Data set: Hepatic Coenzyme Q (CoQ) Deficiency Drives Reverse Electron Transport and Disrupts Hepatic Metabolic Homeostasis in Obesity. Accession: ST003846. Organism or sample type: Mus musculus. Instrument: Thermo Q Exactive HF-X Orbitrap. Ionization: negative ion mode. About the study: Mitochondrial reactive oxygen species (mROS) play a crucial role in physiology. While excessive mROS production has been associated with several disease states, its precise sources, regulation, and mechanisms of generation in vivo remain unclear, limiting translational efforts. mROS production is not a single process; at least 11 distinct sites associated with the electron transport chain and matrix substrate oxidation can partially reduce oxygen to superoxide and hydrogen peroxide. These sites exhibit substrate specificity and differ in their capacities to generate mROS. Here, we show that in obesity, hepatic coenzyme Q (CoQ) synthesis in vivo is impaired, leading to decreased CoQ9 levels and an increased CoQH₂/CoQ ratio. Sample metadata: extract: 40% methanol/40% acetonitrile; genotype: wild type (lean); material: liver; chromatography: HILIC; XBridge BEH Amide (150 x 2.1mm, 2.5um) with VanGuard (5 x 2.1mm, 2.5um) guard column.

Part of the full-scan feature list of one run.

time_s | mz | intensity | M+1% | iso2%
130 | 530.279 | 6.1e4 | - | -
130 | 273.886 | 5.0e4 | - | -
130 | 173.958 | 4.5e4 | 17 | -
130 | 141.047 | 3.6e4 | - | -
130 | 232.979 | 3.5e4 | - | -
130 | 132.895 | 3.0e4 | - | -
130 | 135.929 | 2.8e4 | - | -
130 | 238.757 | 2.3e4 | - | -
130 | 283.029 | 2.2e4 | - | -
130 | 142.996 | 2.2e4 | - | -
130 | 210.898 | 2.1e4 | - | -
130 | 352.946 | 2.0e4 | - | -
130 | 162.960 | 1.9e4 | - | -
130 | 184.919 | 1.9e4 | - | -
130 | 100.986 | 1.9e4 | - | -
130 | 140.956 | 1.7e4 | - | -
130 | 180.943 | 1.6e4 | - | -
130 | 258.987 | 1.6e4 | - | -
130 | 134.808 | 1.5e4 | - | -
131 | 194.906 | 1.1e5 | - | -
131 | 236.759 | 1.1e5 | - | -
131 | 181.917 | 5.5e4 | - | -
131 | 263.013 | 4.3e4 | - | -
131 | 346.929 | 2.7e4 | - | -
131 | 254.961 | 2.5e4 | - | -
131 | 164.929 | 1.7e4 | - | -
131 | 195.906 | 1.6e4 | - | -
133 | 249.841 | 1.4e5 | - | -
133 | 256.996 | 1.2e5 | 7 | -
133 | 181.010 | 1.2e5 | - | -
133 | 381.009 | 1.0e5 | - | -
133 | 176.984 | 7.1e4 | - | -
133 | 204.971 | 6.8e4 | - | -
133 | 286.974 | 4.0e4 | - | -
133 | 463.012 | 3.7e4 | - | -
133 | 467.301 | 3.6e4 | - | -
133 | 270.942 | 3.6e4 | - | -
133 | 240.964 | 3.4e4 | - | -
133 | 238.878 | 3.2e4 | - | -
133 | 280.957 | 3.1e4 | - | -
133 | 251.839 | 2.9e4 | - | -
133 | 345.016 | 2.7e4 | - | -
133 | 232.925 | 2.3e4 | - | -
133 | 414.985 | 2.1e4 | - | -
133 | 90.971 | 2.0e4 | - | -
133 | 368.977 | 1.9e4 | - | -
133 | 405.265 | 1.7e4 | - | -
133 | 268.851 | 1.7e4 | - | -
135 | 103.004 | 1.6e5 | - | -
135 | 180.924 | 1.4e5 | - | -
135 | 75.009 | 1.3e5 | - | -
135 | 296.928 | 1.3e5 | - | -
135 | 182.922 | 4.9e4 | - | -
135 | 185.007 | 2.7e4 | - | -
135 | 332.982 | 2.6e4 | - | -
135 | 113.022 | 2.5e4 | - | -
135 | 228.932 | 1.9e4 | - | -
136 | 294.047 | 1.1e5 | - | -
137 | 494.120 | 1.9e5 | 20 | 30
137 | 496.099 | 4.8e4 | - | -
137 | 570.106 | 3.9e4 | - | -
137 | 576.123 | 3.0e4 | - | -
137 | 84.009 | 2.7e4 | - | -
137 | 165.019 | 2.5e4 | - | -
137 | 434.099 | 2.0e4 | - | -
137 | 516.102 | 1.8e4 | - | -
139 | 346.115 | 3.0e4 | - | -
139 | 130.087 | 2.9e4 | - | -
139 | 236.879 | 2.8e4 | - | -
140 | 87.009 | 1.4e5 | - | -
140 | 276.036 | 1.3e5 | 11 | -
140 | 83.014 | 1.1e5 | - | -
140 | 383.047 | 1.0e5 | 14 | -
140 | 253.032 | 9.9e4 | 9 | -
140 | 381.079 | 9.7e4 | 21 | -
140 | 258.026 | 9.1e4 | 12 | -
140 | 175.025 | 7.7e4 | - | -
140 | 382.063 | 7.7e4 | 18 | -
140 | 221.031 | 7.2e4 | - | -
140 | 115.004 | 5.1e4 | - | -
140 | 275.052 | 5.1e4 | - | -
140 | 270.908 | 5.0e4 | - | -
140 | 101.025 | 4.8e4 | - | -
140 | 130.015 | 4.7e4 | - | -
140 | 250.057 | 4.5e4 | - | -
140 | 118.015 | 3.6e4 | - | -
140 | 337.016 | 3.0e4 | - | -
140 | 413.058 | 2.6e4 | - | -
140 | 128.035 | 2.5e4 | - | -
140 | 127.004 | 2.5e4 | - | -
140 | 122.976 | 2.4e4 | - | -
140 | 201.855 | 2.2e4 | - | -
140 | 330.999 | 2.2e4 | - | -
140 | 135.971 | 2.1e4 | - | -
140 | 250.064 | 2.1e4 | - | -
140 | 189.004 | 2.0e4 | - | -
140 | 212.018 | 1.9e4 | - | -
140 | 144.030 | 1.8e4 | - | -
140 | 287.934 | 1.7e4 | - | -
140 | 354.042 | 1.6e4 | - | -
140 | 117.019 | 1.6e4 | - | -
140 | 162.041 | 1.6e4 | - | -
140 | 352.981 | 1.5e4 | - | -
141 | 103.957 | 1.5e5 | - | -
141 | 158.082 | 8.7e4 | - | -
141 | 177.041 | 4.5e4 | - | -
141 | 255.013 | 4.4e4 | - | -
141 | 168.913 | 3.1e4 | - | -
141 | 140.987 | 3.1e4 | - | -
141 | 194.991 | 2.9e4 | - | -
141 | 181.012 | 2.9e4 | - | -
141 | 272.039 | 2.9e4 | - | -
141 | 272.906 | 2.6e4 | - | -
141 | 270.977 | 1.9e4 | - | -
141 | 350.110 | 1.7e4 | - | -
141 | 211.023 | 1.5e4 | - | -
142 | 407.281 | 5.5e4 | 32 | -
142 | 332.099 | 1.7e4 | - | -
144 | 236.759 | 1.2e5 | - | -
144 | 428.112 | 8.2e4 | 24 | 33
144 | 373.078 | 1.7e4 | - | -
144 | 499.307 | 1.7e4 | - | -
145 | 181.051 | 5.9e4 | - | -
145 | 291.945 | 2.4e4 | - | -
146 | 178.944 | 6.4e4 | - | -
146 | 236.049 | 4.2e4 | - | -
146 | 180.943 | 2.3e4 | - | -
146 | 272.935 | 1.5e4 | - | -
148 | 132.896 | 4.3e4 | - | -
148 | 190.055 | 4.2e4 | - | -
148 | 159.870 | 4.2e4 | - | -
148 | 141.048 | 3.8e4 | - | -
148 | 245.007 | 2.9e4 | - | -
148 | 227.058 | 2.2e4 | - | -
149 | 157.873 | 7.9e4 | - | -
149 | 208.935 | 3.3e4 | - | -
149 | 231.946 | 3.0e4 | - | -
149 | 74.962 | 1.9e4 | - | -
149 | 356.965 | 1.6e4 | - | -
149 | 180.926 | 1.5e4 | - | -
151 | 140.986 | 3.2e4 | - | -
151 | 222.937 | 2.4e4 | - | -
151 | 198.893 | 2.2e4 | - | -
151 | 232.951 | 2.1e4 | - | -
151 | 226.933 | 1.9e4 | - | -
151 | 298.923 | 1.5e4 | - | -
152 | 146.028 | 3.8e4 | - | -
152 | 378.242 | 2.6e4 | - | -
152 | 136.833 | 1.7e4 | - | -
152 | 142.967 | 1.5e4 | - | -
155 | 398.101 | 1.0e5 | 18 | 33
155 | 266.090 | 5.2e4 | - | -
156 | 85.030 | 9.1e4 | - | -
156 | 159.870 | 3.3e4 | - | -
156 | 250.835 | 2.2e4 | - | -
156 | 152.945 | 2.1e4 | - | -
156 | 308.876 | 1.9e4 | - | -
156 | 250.917 | 1.7e4 | - | -
156 | 266.866 | 1.6e4 | - | -
157 | 199.805 | 1.0e5 | - | -
157 | 132.812 | 2.5e4 | - | -
157 | 201.802 | 2.2e4 | - | -
157 | 303.084 | 2.0e4 | - | -
157 | 111.020 | 1.9e4 | - | -
157 | 286.829 | 1.8e4 | - | -
157 | 138.056 | 1.7e4 | - | -
159 | 126.904 | 1.4e5 | - | -
159 | 98.967 | 8.0e4 | - | -
159 | 132.900 | 7.1e4 | - | -
159 | 137.892 | 4.8e4 | - | -
159 | 244.818 | 3.8e4 | - | -
159 | 184.862 | 3.3e4 | - | -
159 | 242.821 | 2.6e4 | - | -
159 | 228.870 | 2.5e4 | - | -
159 | 186.859 | 2.3e4 | - | -
159 | 284.832 | 2.2e4 | - | -
159 | 344.787 | 1.6e4 | - | -
160 | 155.911 | 7.0e4 | - | -
160 | 112.052 | 5.4e4 | - | -
160 | 176.039 | 3.5e4 | - | -
160 | 228.016 | 1.6e4 | - | -
161 | 124.988 | 8.2e4 | - | -
161 | 135.031 | 5.9e4 | - | -
161 | 318.746 | 5.6e4 | - | -
161 | 221.030 | 4.7e4 | - | -
161 | 296.617 | 4.3e4 | 35 | -
161 | 308.099 | 2.2e4 | - | -
161 | 490.599 | 2.0e4 | - | -
161 | 594.241 | 1.8e4 | - | -
161 | 117.019 | 1.8e4 | - | -
161 | 92.912 | 1.6e4 | - | -
163 | 142.973 | 6.4e4 | - | -
163 | 245.013 | 4.9e4 | - | -
163 | 159.845 | 4.2e4 | - | -
163 | 108.902 | 3.1e4 | - | -
163 | 244.023 | 2.8e4 | - | -
163 | 176.981 | 2.8e4 | - | -
163 | 318.720 | 2.3e4 | - | -
163 | 413.088 | 2.2e4 | - | -
163 | 172.908 | 2.0e4 | - | -
